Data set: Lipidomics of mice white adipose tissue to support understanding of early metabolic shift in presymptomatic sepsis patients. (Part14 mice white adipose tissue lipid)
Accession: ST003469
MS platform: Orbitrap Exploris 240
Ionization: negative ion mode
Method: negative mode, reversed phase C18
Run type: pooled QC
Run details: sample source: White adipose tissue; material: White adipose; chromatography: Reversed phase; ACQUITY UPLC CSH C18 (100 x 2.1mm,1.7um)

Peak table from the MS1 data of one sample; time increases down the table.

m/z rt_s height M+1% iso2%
1112.308 838 4.7e5 - -
1296.115 838 4.4e5 - -
1385.162 838 3.9e5 - -
1272.227 838 3.7e5 - -
1206.063 839 1.1e6 - -
1183.269 839 8.4e5 100 90
1208.061 839 7.6e5 71 41
1297.111 839 6.8e5 68 -
1382.215 839 6.0e5 - -
1056.050 839 4.8e5 - -
1184.129 839 4.4e5 94 106
1202.191 839 4.3e5 - -
1177.278 839 3.6e5 - -
1208.168 840 1.3e6 - -
1194.159 840 6.8e5 102 96
1379.221 840 6.6e5 82 -
1346.239 840 5.0e5 - -
858.668 840 5.0e5 - -
1193.159 840 4.1e5 - -
1251.067 840 4.0e5 - -
1339.191 840 1.0e6 65 31
1333.164 840 3.8e5 - -
1337.197 841 1.1e6 - -
1132.134 841 6.3e5 88 44
1042.224 841 4.0e5 - -
1305.209 841 3.8e5 - -
1233.261 842 2.2e6 106 -
805.104 842 9.6e5 - -
1122.236 842 6.7e5 - -
1042.086 842 4.5e5 73 -
1124.232 842 4.4e5 - -
1041.084 842 4.2e5 - -
875.685 842 3.4e5 - -
1012.200 842 2.1e6 - -
1146.134 842 1.7e6 - -
995.077 842 1.7e6 87 86
1154.164 842 1.7e6 91 86
1014.199 842 1.5e6 - -
1144.133 842 1.3e6 74 -
1126.210 842 6.3e5 79 63
